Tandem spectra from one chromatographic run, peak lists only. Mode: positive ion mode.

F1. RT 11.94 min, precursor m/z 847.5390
779.5650 100
780.5686 53
743.5819 24
843.6979 22
845.5262 21
845.6819 19
498.3113 12
373.9027 12
471.4531 11
844.5112 11
575.4533 11
781.5666 10
844.5798 10
495.5738 10
501.3436 10
844.6867 10
461.3560 10
563.3191 10
801.5316 10
150.1264 9
559.3455 9
588.4764 9

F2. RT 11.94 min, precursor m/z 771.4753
771.4866 100
339.2890 23
313.2717 20
769.5870 15
577.5209 15
265.9667 11
311.3094 11
634.8816 11
703.5005 10
657.3754 10
684.4026 10
769.6369 10
474.2045 9
684.8503 9
769.9488 9
567.3732 9
635.4081 9
227.0658 9
401.7278 9
632.4476 8
768.6906 8
359.2155 8

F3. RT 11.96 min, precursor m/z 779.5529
779.5621 100
497.3069 18
523.3232 15
313.2718 4
498.3122 3
524.3259 3
776.5360 3
339.2923 2
777.5367 2
475.3223 2
775.5248 2
243.0854 2
499.3179 2
617.5048 1
257.2492 1
285.2403 1
497.3789 1
163.1511 1
457.3173 1
476.3306 1
239.2344 1
145.0329 1

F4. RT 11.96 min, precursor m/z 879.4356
811.4580 100
812.4622 77
879.4456 75
813.4628 31
583.2521 21
555.2181 11
329.0243 7
755.5840 7
713.5267 6
875.6890 6
283.2566 5
557.2161 5
643.4768 5
814.4647 5
270.9767 4
268.9663 4
523.4634 4
584.2431 4
752.8799 4
301.2082 4
811.0018 4
877.3795 4

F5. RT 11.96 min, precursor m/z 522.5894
522.5942 100
464.5328 6
519.3508 5
385.1809 4
504.3160 4
234.0467 4
243.0466 3
379.2377 3
492.8044 3
519.3093 3
519.8463 3
268.2945 3
380.4242 3
455.3028 3
129.0856 3
321.8755 3
520.4725 3
252.9910 3
483.4769 3
270.3175 3
456.3520 3
282.3174 2

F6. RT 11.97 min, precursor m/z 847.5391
779.5595 100
780.5639 47
781.5705 16
497.3055 12
801.5458 9
811.4562 8
844.6685 6
782.5734 6
361.2407 6
617.5111 6
802.5479 6
845.6819 6
845.5088 5
523.3288 5
263.1736 5
498.3048 5
844.4779 5
843.7033 5
743.5829 4
775.5430 4
779.3002 4
845.0929 4

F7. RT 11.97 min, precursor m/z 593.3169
593.3251 100
313.2711 50
335.2546 46
339.2908 46
591.5081 33
591.5239 33
577.5198 30
590.4207 28
591.4678 25
123.1207 23
591.4306 21
590.3044 20
590.5765 20
243.1397 19
135.1198 19
341.3110 18
485.3116 18
525.2898 18
365.1861 17
379.1951 17
590.3898 17
588.8644 16

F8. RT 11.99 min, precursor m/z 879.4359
811.4604 100
879.4456 55
812.4591 41
813.4645 26
583.2506 15
555.2170 10
584.2462 7
875.6694 7
494.5788 6
329.0262 6
270.9926 5
756.5839 5
814.4719 5
556.2119 5
703.5469 5
713.5429 5
594.2695 4
771.5770 4
533.3600 4
585.2452 4
709.3584 4
271.9994 4

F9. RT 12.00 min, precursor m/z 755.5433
753.5452 100
711.3779 82
712.3813 64
710.3790 35
755.5471 14
695.3398 13
469.2774 13
713.3787 13
313.2731 10
753.6582 9
694.3736 9
497.3025 7
525.3344 7
752.3962 7
694.3388 6
498.3010 6
752.5204 6
709.3845 6
470.2846 5
693.3550 5
591.4919 5
211.2141 5

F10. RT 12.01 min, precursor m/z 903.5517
903.5615 100
899.6979 49
900.6974 49
901.7029 25
775.5302 18
839.4828 18
837.4904 18
566.2569 17
901.5820 17
357.2003 14
565.2370 14
538.2579 14
779.5689 14
644.4495 13
235.1535 13
779.6166 13
807.5987 13
739.5800 13
270.2247 13
838.4717 13
549.4892 12
626.2495 12

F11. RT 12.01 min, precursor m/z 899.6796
899.6927 100
349.1966 24
643.4518 24
661.3019 21
811.4501 20
897.6118 19
494.5735 17
625.2616 17
505.2320 15
897.8265 15
897.4545 14
896.6700 13
895.7041 13
481.5596 12
548.8278 12
624.2446 11
895.0076 11
898.1292 11
885.5373 11
242.1734 11
663.4348 11
606.2441 10

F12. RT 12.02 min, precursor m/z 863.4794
860.5369 100
583.2507 99
861.5339 77
584.2652 67
859.5387 67
860.6826 63
859.6857 59
861.4647 54
780.5624 54
861.6445 47
779.5601 46
419.1967 42
607.2454 39
692.5891 38
125.1337 38
521.3730 36
697.6982 36
795.6156 36
205.1949 35
273.2518 35
341.2780 34
802.5050 33

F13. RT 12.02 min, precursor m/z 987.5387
987.5527 100
780.5632 43
779.5702 35
985.6705 16
781.5690 16
498.3103 15
555.2646 14
938.5032 12
492.5628 11
538.2939 11
983.6740 11
984.8281 11
708.9843 10
285.1323 10
707.2319 10
952.6050 10
583.2448 10
811.4865 10
985.8550 10
281.9330 9
523.3328 9
548.3385 9

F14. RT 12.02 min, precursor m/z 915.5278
779.5624 100
780.5646 62
494.5637 25
781.5664 23
497.3019 22
811.4572 15
495.5683 15
776.5345 13
912.6041 11
777.5381 10
775.5355 9
239.2410 8
523.3304 8
913.6362 7
289.1982 7
913.7983 7
728.0172 7
812.4561 7
913.7273 6
109.1004 6
259.0848 6
357.1751 6

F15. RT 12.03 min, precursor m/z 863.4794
583.2500 100
861.4645 81
859.5294 76
859.6833 65
860.5369 59
861.5562 57
860.6885 50
779.5709 49
861.7029 47
584.2640 41
607.2589 37
826.0138 34
129.9894 32
609.2670 32
722.7606 32
753.5535 31
239.2472 29
841.7151 29
402.2070 28
585.2574 27
603.1946 25
341.2707 25

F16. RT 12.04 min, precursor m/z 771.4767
771.4853 100
313.2746 29
577.5172 26
497.3131 26
339.2890 16
226.9489 14
578.5259 11
494.5552 11
99.0443 9
519.2897 9
165.0836 8
257.2499 8
430.9015 7
315.1691 7
553.8591 7
377.1494 7
265.2537 7
683.4617 7
340.2898 7
769.7471 6
769.9387 6
239.2415 6

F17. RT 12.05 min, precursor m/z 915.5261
779.5636 100
780.5684 56
494.5671 55
497.3104 19
781.5714 15
495.5628 15
811.4623 14
812.4736 11
912.7725 10
686.5339 8
912.9468 8
912.4218 8
775.5427 8
913.7523 7
813.4706 7
512.2684 7
477.2557 7
501.3462 7
505.3975 7
638.2958 7
518.2522 6
599.4721 6

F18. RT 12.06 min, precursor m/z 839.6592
837.4769 100
291.1935 65
585.4443 60
615.4926 38
587.4728 37
226.9523 32
837.6642 27
583.4216 25
581.2292 25
771.4897 23
329.0230 22
292.1906 21
313.2718 21
377.2661 21
616.4968 21
549.4841 21
523.4712 20
588.4673 20
435.3093 20
772.4949 18
780.5762 18
583.2452 17

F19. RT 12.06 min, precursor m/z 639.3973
637.3464 100
637.8616 72
637.5336 28
185.1399 25
637.4090 25
637.2018 21
208.1011 20
555.2423 19
457.1918 19
216.1212 18
637.2571 18
255.2377 17
283.2672 16
395.1883 16
400.3068 16
537.8289 16
592.3243 16
287.1487 15
312.3011 15
570.3237 14
607.3809 14
216.9175 14

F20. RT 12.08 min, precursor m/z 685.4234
683.4318 100
681.8702 22
389.9272 9
441.3171 9
429.0859 8
682.6443 8
683.7671 8
241.0428 7
638.8271 7
172.1107 6
268.3065 6
292.1678 6
91.9782 6
283.1283 6
681.2722 6
353.7298 6
240.1047 6
664.4554 6
650.4301 6
665.3871 6
681.3771 6
259.1342 6

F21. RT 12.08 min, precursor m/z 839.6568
837.4763 100
585.4465 69
615.4961 59
583.4288 55
377.2636 52
616.5024 44
771.4828 41
173.0766 37
584.2608 33
837.5748 31
547.4745 30
270.9880 29
587.4545 28
617.5020 27
837.7470 26
226.9551 25
584.4454 23
253.0785 23
577.8363 23
264.1513 22
791.5284 22
586.4453 21

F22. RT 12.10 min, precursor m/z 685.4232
683.6042 100
665.6263 13
666.6341 6
429.1924 5
664.6204 5
313.3652 5

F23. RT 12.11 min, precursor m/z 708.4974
495.3873 100
551.4659 54
663.6183 37
496.3937 32
439.3091 26
664.6216 23
552.4681 17
665.6216 10
607.5403 10
608.5502 7
666.6355 5
706.6538 5
497.3905 4
609.5453 4
440.3167 3
327.1774 3
639.5718 3
663.4031 3
704.7801 3
383.2336 3
706.8451 3
543.4164 3

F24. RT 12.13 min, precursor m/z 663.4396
495.3866 100
439.3093 92
660.0244 61
607.5444 55
661.6400 53
383.2321 51
659.5312 36
227.0074 35
551.4590 31
496.3935 30
661.5255 30
660.5425 27
440.3149 26
608.5500 26
552.4651 25
661.0419 25
497.3917 24
661.6028 22
509.3587 20
661.6857 19
257.1719 18
485.4366 18

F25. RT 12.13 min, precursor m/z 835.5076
173.1213 100
555.3641 11
174.1207 9
615.6522 7
831.3054 7
227.0071 6
831.6324 5
175.1375 5
563.5977 5
305.3131 5
549.6233 5
771.6918 5
336.2011 5
583.6584 5
779.3900 5
477.3861 5
760.8587 5
337.3586 4
833.8173 4
556.3527 4
791.6925 4
151.0855 4

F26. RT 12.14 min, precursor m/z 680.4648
495.3911 100
663.6178 88
664.6218 47
439.3137 47
551.4690 45
440.3210 26
496.3906 26
665.6248 16
607.5417 16
383.2315 13
666.6285 11
552.4691 10
384.2396 8
664.4973 7
283.1689 7
553.4880 7
677.6501 7
608.5533 6
613.4920 6
133.0210 6
159.0049 5
151.1834 5

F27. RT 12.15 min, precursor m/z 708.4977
495.2670 100
663.4541 73
551.3283 68
664.4575 40
496.2691 32
439.2051 30
607.3898 22
552.3321 19
440.2079 12
608.3943 10
665.4589 6
553.3339 4
666.4697 4
363.1708 3
497.2712 3
383.1409 2
441.2058 2
706.4785 2
226.9522 2
384.1376 2
609.3875 2
494.5837 1

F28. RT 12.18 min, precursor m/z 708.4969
495.3903 100
663.6213 89
551.4661 51
664.6236 40
496.3926 31
439.3130 22
607.5424 21
552.4706 17
665.6266 13
440.3171 10
608.5440 6
497.3971 5
383.2360 5
553.4727 3
609.5540 2
664.7066 2
441.3190 2
666.6273 2
705.5544 2
384.2412 1
705.7413 1
495.0633 1

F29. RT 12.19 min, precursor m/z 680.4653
663.6208 100
495.3906 67
551.4667 52
496.3940 40
664.6238 39
439.3131 25
607.5403 17
665.6312 16
552.4703 11
666.6250 11
497.3902 10
440.3183 10
608.5479 9
677.6191 8
613.4849 7
677.6676 5
650.5839 5
553.4758 5
607.6243 5
472.4829 4
548.6335 4
367.9480 4

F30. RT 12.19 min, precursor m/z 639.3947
637.5112 100
283.3343 43
637.5655 35
569.4565 33
395.2892 30
200.1514 27
168.9928 23
193.2005 23
503.3467 23
183.0273 22
334.2819 21
133.1177 21
520.7305 21
601.6502 21
620.5082 21
199.1420 20
390.2023 20
391.2840 20
409.2953 20
161.1714 20
122.1325 20
481.3867 20

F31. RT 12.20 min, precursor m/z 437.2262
434.3941 100
144.1740 98
393.4196 90
227.0043 87
249.1467 85
435.3231 79
321.9409 77
371.2541 77
244.0069 69
391.4329 69
376.3653 67
435.3989 65
185.9362 62

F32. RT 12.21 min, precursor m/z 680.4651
663.6207 100
495.3884 89
496.3938 37
664.6199 33
551.4645 29
439.3110 17
665.6228 17
607.5364 16
678.6451 15
552.4771 14
677.6641 13
440.3131 12
383.2441 9
497.3893 9
676.7225 8
608.5419 7
107.1110 7
676.9365 6
610.5452 6
613.8980 6
441.3124 6
643.1194 6

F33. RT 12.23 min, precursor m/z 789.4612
563.4627 100
122.0952 86
130.1574 84
325.2342 49
564.4655 35
123.0983 31
226.9488 31
125.1089 27
249.0043 18
785.5043 17
327.2370 16
787.4480 16
285.2401 15
579.2761 14
565.4708 13
131.1629 13
235.1337 13
786.5336 13
335.2428 11
709.3169 11
786.4893 11
169.0422 11

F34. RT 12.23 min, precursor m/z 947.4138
811.4562 100
812.4620 29
287.0724 21
944.5300 14
879.4473 14
943.5239 13
813.4650 12
615.3242 11
901.4371 10
863.4737 9
945.5198 9
943.7361 8
881.4361 8
584.2471 7
532.5476 6
226.9575 6
880.4489 6
559.3499 6
814.4670 6
583.2429 6
944.7982 6
147.1128 6

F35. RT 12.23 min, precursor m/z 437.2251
434.2849 100
371.1653 57
435.2796 51
435.3238 44
354.1234 41
378.2308 40
127.1075 39
299.1090 39
433.1224 39
432.1003 36
150.1227 35
399.2068 33
435.2127 33
227.0947 32
163.1120 31
320.8656 31
133.0821 30
228.9633 30
311.1470 30
135.0031 30
333.1805 30
369.0855 30

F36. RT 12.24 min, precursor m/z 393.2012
226.9493 100
293.1928 43
218.1275 42
390.2657 39
160.1300 36
391.1887 36
391.2573 35
265.1000 33
269.0635 33
149.0229 32
158.9614 32
211.1612 32

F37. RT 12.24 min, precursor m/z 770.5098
108.0800 100
226.9491 53
634.8713 39
160.9846 21
767.5244 20
229.1982 19
702.8329 19
498.8900 18
441.2718 18
377.2370 17
649.4369 17
566.9276 17
362.9281 16
570.7047 16
768.5576 15
135.0031 15
551.8420 15
702.6041 15
565.1337 14
767.6689 14
59.8973 14
204.0806 14

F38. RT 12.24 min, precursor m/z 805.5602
583.2479 100
555.2180 69
329.0271 37
430.9142 37
494.5705 34
801.6146 32
803.4703 31
494.1615 29
424.2454 28
148.1135 27
155.1765 27
329.2447 26
525.3354 25
538.8101 25
521.2991 24
207.1474 24
390.2539 24
702.8731 24
803.6308 24
383.3282 23
731.8708 23
285.2753 22

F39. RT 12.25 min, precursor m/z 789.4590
563.4651 100
564.4696 66
122.0963 58
325.2355 43
787.6281 29
226.9525 29
565.4664 28
230.9918 27
130.1592 22
341.0428 18
430.9148 17
787.4715 17
563.2645 16
785.5461 14
353.2666 13
787.0220 13
726.0080 13
124.1311 12
235.1835 12
337.2690 12
755.9721 12
756.5028 12

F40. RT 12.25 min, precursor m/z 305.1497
303.1037 100
281.0514 53
113.0561 50
150.9093 48
201.8253 41

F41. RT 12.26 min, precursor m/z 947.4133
811.4627 100
812.4697 43
944.5233 37
813.4666 35
943.5274 22
583.2454 19
879.4532 19
945.5460 14
814.4580 13
673.8701 12
880.4423 12
226.9537 11
584.2479 11
299.2548 10
148.9240 9
811.1261 9
863.4932 9
945.7213 9
555.2161 8
615.8491 8
330.1853 8
550.3962 8

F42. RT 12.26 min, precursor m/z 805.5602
555.2214 100
583.2555 90
525.3394 65
803.4711 36
802.7026 32
526.3305 31
521.3054 28
251.1718 27
224.9867 26
803.5485 26
226.9509 26
150.1233 25
803.6639 23
335.9476 23
340.2020 23
742.8896 23
377.2656 22
375.2549 20
637.8554 20
495.2609 20
802.0743 20
90.9758 19

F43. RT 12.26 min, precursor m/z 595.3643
593.3275 100
593.8246 81
526.2941 44
576.5793 42
226.9621 35
264.2682 34
365.2252 34
172.1169 33
525.2921 33
426.2328 32
153.0899 31
562.3771 31
142.0634 29
269.2408 29
254.2872 27
555.4488 27
217.1421 27
271.2916 27
268.2949 26
362.9361 26
592.5571 26
247.2021 25

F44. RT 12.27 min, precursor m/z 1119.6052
811.4639 100
813.4574 96
833.4557 83
141.1306 81
271.9900 80
462.4818 80
123.0804 76
779.5551 74
802.5513 70
813.6723 69
217.0923 67
702.6175 67
226.9518 66
456.2647 64
609.2705 64
887.5865 64
420.2855 63
457.2256 63
681.4213 63
601.4189 61
789.8712 61
808.6235 60

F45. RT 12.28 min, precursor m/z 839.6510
837.6841 100
615.6453 66
585.5946 45
227.0073 31
616.6565 29
291.2635 27
587.6104 27
584.4019 23
377.3598 22
555.3616 21
583.5703 21
571.6215 19
173.1185 18
581.3890 18
91.0024 17
292.2662 16
549.6086 15
285.3130 15
524.5957 14
567.0416 13
582.3903 13
353.3484 13

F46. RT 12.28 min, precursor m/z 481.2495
441.4085 100
479.3864 34
442.4103 34
231.1432 29
479.4984 29
197.0422 27
310.2053 25
441.0869 25
205.2540 22
275.1833 22
317.3178 22
342.3566 22
307.2719 20
332.0384 20
463.3766 20
431.3458 20
478.4023 19
478.8898 18

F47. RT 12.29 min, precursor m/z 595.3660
593.4698 100
576.7141 91
593.5165 78
525.4196 48
592.4902 44
254.3126 43
331.2484 42
538.7192 40
578.7350 40
206.0959 37
252.9437 35
573.4958 35
550.7236 34
577.7183 34
177.1535 34
467.6740 32
266.2895 31
151.1182 29
474.9182 28
227.0053 27
250.2168 27
273.2309 27

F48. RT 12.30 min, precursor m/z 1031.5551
811.8676 100
813.8661 67
494.8169 56
864.9427 56
355.0668 52
825.8876 50
173.1812 48
863.9094 48
165.0044 47
669.3954 47
445.5306 43
522.8724 43
925.5737 43
539.7109 42
630.5366 42
227.0657 40
552.6633 40
553.1640 40
1005.9858 40
125.0042 39
631.8165 38
1030.0225 38

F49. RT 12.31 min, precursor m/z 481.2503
441.5226 100
442.5304 80
479.4921 62
263.2542 51
377.1647 50
411.3040 49
479.7285 46
281.1422 45
360.4268 45
321.3273 44
155.1111 42
312.2424 41
240.2788 39
181.2073 37
439.6860 37
339.2683 36
443.5292 36
421.4722 34
438.6925 29

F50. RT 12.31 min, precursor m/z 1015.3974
811.8654 100
812.8641 48
879.8864 26
1012.1317 20
970.9061 13
1013.3970 12
880.8894 12
947.9140 12
813.8657 11
569.5863 10
623.5533 10
881.9371 10
615.1307 10
345.2065 9
349.3676 9
509.5749 9
813.0471 9
555.5031 9
1011.1840 9
739.3987 9
651.7906 9
781.6808 9

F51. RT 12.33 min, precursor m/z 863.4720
583.5458 100
584.5478 70
607.5567 64
859.9697 44
860.9741 37
860.1299 25
325.3765 24
860.0914 19
227.0663 19
585.5513 17
861.1235 16
609.5604 16
271.1249 16
441.5169 13
549.7542 13
861.0790 12
494.8108 12
861.9631 12
559.6719 11
309.3540 11
481.5500 11
565.1701 10

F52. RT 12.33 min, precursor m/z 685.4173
683.7791 100
682.2291 11
494.8015 9
219.0299 8
616.8740 8
683.8981 8
147.1924 8
682.7336 7
223.1756 7
174.1363 6
631.6583 6
503.6058 6
287.2219 6
430.5136 6
319.3906 6
536.7393 6
583.5505 6
150.1234 6
316.3783 6
379.1124 6
640.6429 6
227.0712 6

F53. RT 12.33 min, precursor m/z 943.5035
811.8724 100
812.8749 47
522.8580 22
837.8863 21
879.9102 18
880.8978 17
523.8605 16
739.9283 16
227.0631 14
494.8148 14
583.5414 14
863.9118 14
602.7477 14
940.9088 14
670.8812 13
813.8849 13
901.8832 13
345.2015 13
927.5392 13
485.5410 13
555.5101 12
700.9471 12

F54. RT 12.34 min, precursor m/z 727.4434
685.7803 100
686.7843 47
687.7924 17
122.1552 10
219.2479 9
285.2086 9
725.9205 9
156.1543 9
349.3575 9
467.0660 9
725.0554 9
642.8712 8
723.9612 8
683.7201 8
155.1586 8
659.7119 8
306.2869 8
725.7626 8
93.1318 8
375.4442 8
560.8731 8
593.6702 8

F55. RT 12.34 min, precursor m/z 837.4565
227.0655 100
583.5435 94
615.8016 90
585.7365 87
173.1670 81
291.3358 69
363.1105 68
431.1270 59
448.1359 56
587.7585 54
377.4547 52
567.1705 48
583.7212 44
581.5388 43
616.8124 43
523.7465 42
549.7611 39
588.7492 37
529.1726 35
773.2655 35
259.2151 35
329.1894 35

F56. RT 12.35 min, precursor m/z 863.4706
583.5461 100
607.5549 54
608.5572 21
584.5507 21
859.9678 18
860.9700 15
325.3759 13
610.5703 10
860.1218 10
377.4515 9
861.9548 9
585.5438 9
861.0668 9
343.7888 8
481.5625 8
861.9354 8
494.8133 8
609.5457 8
558.1892 7
311.1714 7
329.1965 7
500.5908 7

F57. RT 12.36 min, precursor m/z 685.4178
683.7780 100
227.0620 24
682.7203 14
108.1379 12
359.3553 10
552.7767 10
681.7278 10
554.7201 10
495.8246 9
380.3840 9
523.5562 9
614.6846 9
450.3498 8
360.4010 8
487.1686 8
617.7358 8
618.8739 8
560.5096 8
616.9249 8
619.7010 8
256.0589 8
528.5222 8

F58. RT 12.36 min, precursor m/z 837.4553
583.5419 100
615.8009 100
227.0664 95
616.8085 75
585.7410 57
703.2277 51
431.1262 43
291.3410 37
583.7296 35
582.5311 34
635.1910 34
292.3430 33
811.8688 30
704.2115 29
584.7305 29
771.8852 29
231.1131 28
413.4749 27
377.4487 26
548.7545 25
581.5280 25
420.4807 25

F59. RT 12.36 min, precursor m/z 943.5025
811.8668 100
522.8568 38
901.8853 26
523.8647 24
879.8899 23
812.8750 22
96.8575 21
813.8699 21
227.0645 21
233.0635 21
583.5458 20
807.0052 20
940.1846 20
272.3173 20
589.8209 18
903.9078 17
555.4949 17
119.1473 16
441.5179 16
295.0960 16
183.1012 15
227.1018 15

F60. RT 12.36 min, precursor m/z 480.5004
442.5260 100
441.5169 48
477.5370 35
114.1439 35
271.2642 32
478.7586 31
265.0659 29
293.2835 27
421.4565 27
438.6857 26
477.3966 26
478.4059 25
276.8118 24
283.3159 24
303.2952 24
397.3438 24
411.1958 24
419.4081 24
478.4799 24
217.2162 24
284.1204 24
415.4642 24

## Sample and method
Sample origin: Cyanobacteria
Acquired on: maXis
Preparation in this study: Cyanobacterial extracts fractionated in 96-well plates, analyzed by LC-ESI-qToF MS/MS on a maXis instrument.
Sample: method: LC-ESI-qToF MS/MS, maXis
Project: Cyanobacteria
